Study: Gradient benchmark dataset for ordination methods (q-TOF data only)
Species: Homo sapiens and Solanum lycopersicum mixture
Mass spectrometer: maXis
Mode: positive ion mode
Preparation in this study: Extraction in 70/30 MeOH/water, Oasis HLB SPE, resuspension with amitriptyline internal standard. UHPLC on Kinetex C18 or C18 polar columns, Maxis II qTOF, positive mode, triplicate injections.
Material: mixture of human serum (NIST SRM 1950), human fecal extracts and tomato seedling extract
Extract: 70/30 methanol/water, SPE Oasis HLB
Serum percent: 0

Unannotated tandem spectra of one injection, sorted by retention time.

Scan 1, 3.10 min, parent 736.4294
89.0596 32, 133.0872 100, 144.0779 72, 166.0908 48, 177.1127 74, 188.1039 46, 210.1177 25, 221.1400 38, 232.1309 14, 283.1750 13, 733.4031 47, 733.9039 41, 734.4103 31, 734.9095 13

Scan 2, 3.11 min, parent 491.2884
89.0611 34, 133.0871 100, 144.0764 16, 152.0600 12, 166.0905 15, 174.0742 13, 177.1132 73, 196.0867 14, 221.1400 19, 277.0952 15, 349.1867 11, 393.2097 11, 437.2324 14, 481.2595 17

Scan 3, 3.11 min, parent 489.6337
89.0611 33, 133.0871 100, 144.0763 16, 152.0612 14, 174.0743 13, 177.1132 61, 196.0859 13, 221.1389 30, 251.0826 13, 277.0964 12, 283.1759 16, 393.2071 12, 479.2428 14, 481.2587 14

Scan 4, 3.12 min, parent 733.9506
89.0618 33, 133.0873 100, 134.0906 9, 144.0776 45, 166.0906 31, 175.1010 8, 177.1135 70, 188.1049 23, 210.1188 12, 221.1404 27, 283.1752 26, 287.1467 12, 331.1749 8, 611.3292 8

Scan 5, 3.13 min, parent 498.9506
89.0620 46, 133.0871 100, 144.0802 34, 177.1124 84, 207.0562 33, 233.0685 33, 251.0807 30, 277.0970 27, 398.3419 31, 437.2370 24, 481.2623 34, 496.3089 27, 496.5979 28, 496.9291 26

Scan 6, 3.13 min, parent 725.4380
113.0609 8, 133.0865 100, 134.0867 9, 157.0892 8, 166.0959 17, 175.0953 12, 177.1133 98, 221.1414 22, 283.1755 23, 309.1968 8, 551.3018 9, 595.3282 8, 683.3917 8, 701.3873 8

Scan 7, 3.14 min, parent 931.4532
147.0440 34, 219.1503 55, 222.1131 68, 291.1697 38, 293.1021 24, 293.1859 70, 294.1905 12, 439.2688 37, 440.2576 14, 457.2795 16, 621.3242 60, 622.3261 17, 639.3364 100, 640.3330 36

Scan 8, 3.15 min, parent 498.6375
89.0606 36, 102.0673 6, 131.0704 7, 133.0869 100, 177.1128 49, 221.1364 10, 305.1574 10, 331.1747 6, 349.1826 15, 375.1974 6, 393.2085 22, 437.2338 17, 479.2456 6, 481.2583 21

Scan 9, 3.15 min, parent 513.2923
89.0611 13, 133.0869 42, 144.0779 23, 166.0922 12, 177.1129 34, 188.1062 11, 207.0570 17, 218.1004 13, 221.1402 12, 233.0677 13, 251.0812 25, 277.0965 20, 511.2748 99, 511.6094 100

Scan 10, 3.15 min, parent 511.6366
133.0858 100, 138.0329 16, 144.0797 38, 147.0388 32, 166.0915 30, 177.1138 83, 188.1051 25, 196.0869 18, 207.0542 27, 221.1382 34, 233.0718 19, 240.1119 23, 251.0805 44, 277.0959 42

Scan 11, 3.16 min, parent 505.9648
89.0609 22, 133.0872 100, 144.0766 16, 166.0917 12, 174.0747 12, 177.1130 76, 188.1056 16, 196.0867 13, 221.1399 27, 251.0796 15, 331.1695 13, 375.1984 13, 437.2360 12, 481.2603 14

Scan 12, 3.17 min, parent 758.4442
89.0607 32, 133.0863 100, 134.0917 13, 144.0780 41, 166.0913 46, 177.1134 67, 178.1161 12, 188.1025 18, 210.1180 15, 221.1417 16, 239.1515 15, 755.4160 37, 755.9337 20, 756.4168 12

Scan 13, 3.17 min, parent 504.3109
89.0605 51, 102.0718 14, 133.0864 100, 144.0796 6, 174.0766 7, 177.1138 61, 196.0873 15, 199.0944 8, 207.0517 6, 221.1371 16, 251.0817 16, 277.0969 6, 283.1728 7, 437.2374 9

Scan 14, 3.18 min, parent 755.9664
87.0439 11, 89.0616 25, 113.0614 7, 117.0939 8, 133.0871 100, 146.0983 8, 159.1009 9, 164.1073 8, 166.0867 10, 175.0980 15, 177.1132 76, 199.1258 8, 221.1412 29, 283.1768 15

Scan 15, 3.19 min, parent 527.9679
89.0608 11, 133.0868 42, 144.0778 24, 147.0404 10, 166.0920 15, 177.1129 33, 188.1027 14, 221.1363 16, 233.0702 10, 240.1129 11, 251.0799 16, 277.0958 15, 525.9493 98, 526.2849 100

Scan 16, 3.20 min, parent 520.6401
89.0612 28, 133.0870 100, 144.0783 27, 152.0597 12, 166.0913 17, 174.0739 21, 177.1126 89, 188.1039 17, 196.0873 14, 221.1382 30, 283.1750 15, 287.1482 14, 437.2332 13, 481.2633 16

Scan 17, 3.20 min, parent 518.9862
89.0594 27, 133.0863 100, 144.0790 15, 166.0941 9, 174.0729 10, 177.1134 81, 188.1034 10, 199.0944 10, 221.1383 23, 277.0978 9, 287.1464 10, 375.1984 10, 393.2088 12, 481.2660 9

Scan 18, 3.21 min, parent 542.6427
133.0858 35, 144.0784 24, 156.0787 12, 166.0904 23, 177.1130 43, 188.1046 24, 210.1168 11, 221.1392 14, 251.0811 15, 254.1424 9, 277.0963 10, 283.1748 13, 540.6266 100, 540.9587 99

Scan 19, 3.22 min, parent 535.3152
89.0599 27, 133.0870 100, 144.0787 29, 166.0895 21, 174.0734 15, 177.1135 85, 188.1048 26, 196.0858 15, 210.1194 12, 221.1384 36, 283.1766 17, 435.2189 10, 481.2627 12, 525.2847 18

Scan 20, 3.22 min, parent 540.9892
89.0599 23, 133.0867 100, 144.0783 67, 166.0909 51, 174.0737 22, 177.1135 86, 188.1040 31, 210.1165 23, 221.1383 25, 232.1307 20, 251.0809 24, 277.0948 22, 525.2848 21, 526.2834 18

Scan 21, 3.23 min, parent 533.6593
89.0600 22, 133.0868 100, 144.0785 31, 152.0602 13, 166.0913 18, 174.0762 15, 177.1124 78, 188.1044 21, 196.0876 14, 221.1387 19, 283.1742 13, 437.2348 10, 481.2575 10, 525.2850 14

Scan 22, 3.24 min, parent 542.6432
89.0603 17, 133.0865 52, 144.0779 39, 147.0398 10, 166.0913 25, 177.1119 50, 188.1050 14, 221.1397 16, 233.0714 10, 251.0824 18, 277.0988 10, 525.2853 8, 540.6262 94, 540.9604 100

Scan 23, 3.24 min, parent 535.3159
89.0602 33, 133.0866 100, 144.0773 21, 166.0898 18, 174.0723 14, 177.1133 78, 188.1028 13, 196.0881 11, 221.1380 30, 251.0833 10, 277.0937 10, 437.2394 10, 481.2578 13, 525.2861 10

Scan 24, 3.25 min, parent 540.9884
89.0611 20, 102.0713 14, 133.0869 100, 144.0787 24, 166.0914 24, 177.1125 74, 188.1042 19, 196.0848 14, 210.1191 12, 221.1380 23, 251.0804 18, 277.1003 16, 481.2586 16, 525.2842 14

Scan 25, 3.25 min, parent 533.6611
89.0607 20, 133.0867 100, 134.0900 6, 174.0724 6, 175.0989 7, 177.1123 45, 188.1038 7, 221.1378 17, 283.1733 7, 287.1502 5, 375.2056 5, 437.2314 6, 481.2658 6, 525.2874 6

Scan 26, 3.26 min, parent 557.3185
89.0606 10, 133.0863 38, 144.0785 26, 166.0906 23, 177.1127 31, 188.1046 15, 210.1166 10, 221.1388 12, 232.1306 8, 251.0802 9, 277.0979 7, 555.2985 90, 555.6362 100

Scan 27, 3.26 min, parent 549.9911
89.0608 20, 133.0867 100, 144.0779 29, 166.0913 34, 174.0737 13, 177.1133 87, 188.1036 21, 196.0874 14, 210.1163 10, 221.1396 20, 283.1747 12, 393.2100 12, 437.2341 10, 481.2617 10

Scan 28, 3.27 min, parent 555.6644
89.0605 23, 133.0860 100, 144.0782 55, 147.0399 15, 166.0914 46, 177.1129 75, 188.1040 46, 210.1172 14, 221.1391 23, 232.1305 12, 251.0805 17, 277.0970 20

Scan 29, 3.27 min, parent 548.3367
89.0598 22, 102.0690 10, 133.0863 100, 144.0783 32, 166.0906 22, 174.0758 11, 177.1130 73, 188.1029 16, 199.0954 10, 221.1384 25, 283.1734 13, 393.2125 10, 481.2592 12, 525.2870 10

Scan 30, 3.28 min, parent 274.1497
105.0703 10, 115.0556 33, 119.0494 7, 123.0454 30, 133.0656 20, 143.0492 22, 147.0466 28, 151.0990 11, 152.1078 9, 153.0207 7, 161.0601 21, 171.0439 24, 189.0550 100, 190.0585 16

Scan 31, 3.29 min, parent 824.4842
89.0593 12, 133.0868 100, 134.0894 15, 159.1009 8, 166.0905 7, 177.1115 51, 188.1020 18, 190.1178 7, 199.1209 10, 221.1390 24, 265.1673 9, 523.2732 8, 622.0463 8, 822.5043 12

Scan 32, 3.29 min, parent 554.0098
89.0609 26, 102.0688 15, 124.0817 10, 133.0862 100, 144.0778 13, 175.0990 8, 177.1131 60, 221.1379 17, 283.1727 10, 349.1837 9, 393.2083 14, 437.2332 10, 481.2606 8, 525.2870 8

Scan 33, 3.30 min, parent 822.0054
89.0620 13, 117.0897 8, 133.0868 100, 134.0936 4, 175.0967 5, 177.1129 49, 178.1138 10, 199.0940 4, 199.1306 6, 219.1194 7, 221.1390 18, 254.1484 6, 283.1769 17, 337.2071 4

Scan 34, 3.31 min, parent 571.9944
89.0607 15, 133.0868 58, 144.0781 38, 166.0917 25, 177.1129 52, 188.1037 22, 210.1177 14, 221.1379 15, 232.1293 10, 251.0795 11, 277.0948 10, 283.1758 8, 569.9761 90, 570.3090 100

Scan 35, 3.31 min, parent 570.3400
89.0605 28, 133.0866 100, 144.0782 79, 147.0392 21, 166.0907 58, 177.1129 82, 188.1040 47, 196.0860 16, 207.0555 14, 210.1175 19, 221.1392 36, 283.1769 18, 331.1702 16

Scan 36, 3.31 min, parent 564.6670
89.0594 20, 133.0864 100, 134.0898 8, 144.0778 16, 174.0729 9, 177.1132 57, 188.1032 15, 221.1385 23, 283.1736 10, 309.1897 7, 315.1684 9, 375.1997 7, 437.2350 8, 525.2877 8

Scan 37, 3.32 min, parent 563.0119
89.0609 30, 102.0688 8, 131.0712 6, 133.0867 100, 134.0874 8, 144.0778 17, 166.0922 9, 177.1129 70, 178.1164 7, 188.1060 8, 221.1390 18, 265.1620 6, 283.1728 9, 315.1680 6

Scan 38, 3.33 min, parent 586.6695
89.0616 14, 133.0861 48, 144.0773 36, 166.0916 34, 177.1126 45, 188.1044 24, 210.1174 15, 221.1381 15, 232.1289 8, 251.0804 7, 277.0966 9, 584.6503 97, 584.9846 100

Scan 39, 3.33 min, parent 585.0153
89.0607 27, 133.0867 100, 144.0778 70, 166.0918 58, 174.0729 12, 177.1130 97, 188.1040 52, 210.1174 23, 221.1397 33, 375.1958 13, 569.3116 14

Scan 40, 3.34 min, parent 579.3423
89.0606 26, 102.0684 9, 133.0869 100, 144.0779 44, 152.0612 11, 166.0915 25, 177.1124 76, 188.1043 22, 210.1182 13, 221.1389 29, 283.1748 12, 331.1734 9, 375.1997 11, 569.3107 11

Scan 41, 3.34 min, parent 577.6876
89.0598 21, 133.0868 100, 144.0778 29, 166.0909 25, 174.0733 9, 177.1129 83, 188.1039 20, 210.1165 12, 221.1390 25, 283.1754 16, 375.1982 9, 437.2344 9, 525.2887 9, 569.3121 13

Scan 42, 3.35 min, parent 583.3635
89.0610 26, 133.0858 100, 134.0912 9, 144.0788 33, 166.0906 26, 177.1124 67, 188.1044 16, 210.1179 10, 221.1399 19, 283.1782 13, 481.2598 9, 525.2823 9, 558.0153 11, 569.3137 9

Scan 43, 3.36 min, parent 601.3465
89.0607 12, 133.0868 43, 144.0782 39, 166.0906 31, 177.1133 40, 188.1046 28, 210.1167 15, 221.1373 13, 232.1294 14, 283.1750 9, 599.3271 85, 599.6606 100

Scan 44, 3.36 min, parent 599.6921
89.0601 27, 133.0864 100, 144.0777 70, 166.0906 76, 177.1126 98, 188.1038 60, 210.1180 24, 221.1373 28, 232.1305 23, 254.1413 13

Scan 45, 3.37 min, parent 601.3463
89.0603 17, 133.0868 95, 144.0780 57, 166.0909 45, 177.1126 68, 188.1036 36, 210.1170 16, 221.1398 25, 232.1289 12, 254.1438 11, 283.1743 13, 375.1985 10, 599.3264 100, 599.6603 93

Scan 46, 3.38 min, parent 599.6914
89.0616 29, 124.0834 15, 133.0869 100, 144.0784 64, 166.0895 48, 177.1132 95, 188.1040 36, 196.0841 12, 210.1139 17, 221.1365 29, 232.1332 13, 251.0775 12, 283.1765 15, 435.2187 15

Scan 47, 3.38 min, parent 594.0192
89.0607 26, 102.0694 10, 124.0816 10, 133.0865 100, 134.0905 8, 144.0778 22, 166.0901 8, 174.0734 9, 175.0979 7, 177.1131 60, 178.1151 6, 221.1385 24, 283.1747 15, 331.1733 7

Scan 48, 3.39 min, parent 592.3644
89.0600 29, 102.0669 9, 115.0751 6, 124.0815 8, 133.0865 100, 134.0895 8, 144.0793 11, 146.0934 7, 166.0895 8, 174.0731 6, 177.1132 68, 221.1386 14, 239.1477 6, 283.1756 13

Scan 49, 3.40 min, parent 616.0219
89.0604 16, 133.0864 61, 144.0783 41, 166.0913 42, 177.1130 42, 188.1036 26, 199.0955 9, 210.1169 20, 221.1386 18, 614.0010 100, 614.3356 88

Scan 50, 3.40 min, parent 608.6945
89.0602 23, 133.0863 100, 144.0779 35, 166.0905 21, 175.0964 9, 177.1125 76, 188.1036 24, 196.0876 10, 199.0972 12, 210.1168 21, 221.1382 39, 283.1750 16, 287.1468 9, 569.3093 12

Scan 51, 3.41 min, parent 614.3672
89.0602 30, 133.0864 100, 144.0781 47, 166.0926 34, 177.1126 77, 188.1039 33, 210.1161 18, 221.1384 32, 232.1294 18, 283.1765 19

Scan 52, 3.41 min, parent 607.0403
89.0593 16, 124.0797 8, 133.0873 100, 134.0910 8, 144.0784 15, 166.0892 13, 177.1120 56, 180.1019 9, 188.1038 17, 210.1139 11, 221.1398 25, 283.1751 16, 331.1679 8, 349.1793 9

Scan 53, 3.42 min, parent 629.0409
89.0587 18, 133.0872 97, 144.0782 62, 166.0917 75, 177.1122 100, 188.1040 63, 210.1181 32, 221.1364 30, 232.1310 24, 254.1417 19, 283.1749 16

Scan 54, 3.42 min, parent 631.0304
89.0592 17, 133.0861 65, 144.0768 54, 166.0908 39, 177.1128 70, 188.1046 56, 204.0714 13, 210.1193 38, 221.1387 30, 232.1284 16, 283.1746 16, 628.6757 93, 629.0093 100, 629.3417 62

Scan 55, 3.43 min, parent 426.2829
121.0652 26, 122.0950 12, 178.0860 10, 180.1006 9, 190.0870 13, 202.1101 6, 229.1599 29, 230.1610 6, 272.1516 10, 300.1821 8, 301.1888 100, 302.1928 13, 305.0806 26, 351.1674 23

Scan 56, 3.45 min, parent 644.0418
89.0621 16, 133.0868 100, 144.0788 40, 166.0906 49, 175.0979 15, 177.1126 84, 188.1042 63, 199.0939 24, 210.1156 21, 221.1394 43, 232.1303 24, 254.1438 20, 283.1733 21, 602.0187 36

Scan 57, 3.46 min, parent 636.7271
89.0606 17, 133.0865 100, 144.0776 17, 166.0907 18, 177.1136 88, 178.1159 15, 188.1031 28, 199.0951 16, 221.1393 37, 239.1501 10, 283.1762 20, 419.2282 11, 437.2298 13, 613.3406 13

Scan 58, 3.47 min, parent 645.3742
89.0605 16, 124.0825 12, 133.0865 100, 144.0777 39, 160.0463 14, 166.0896 45, 177.1128 93, 188.1026 59, 210.1162 14, 221.1361 34, 232.1314 24, 283.1740 15, 643.3452 37, 643.6910 37

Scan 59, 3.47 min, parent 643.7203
89.0601 20, 133.0852 100, 144.0772 38, 166.0931 26, 177.1120 82, 188.1037 47, 210.1171 29, 221.1395 48, 232.1304 24, 283.1790 23, 331.1764 22, 435.2197 18, 602.0190 43, 613.3347 24

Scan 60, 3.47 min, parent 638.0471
89.0619 30, 102.0689 10, 117.0920 11, 131.0739 10, 133.0867 100, 134.0893 13, 166.0920 9, 177.1129 61, 178.1150 9, 221.1402 22, 283.1744 25, 287.1439 9, 551.3079 10, 602.0216 18
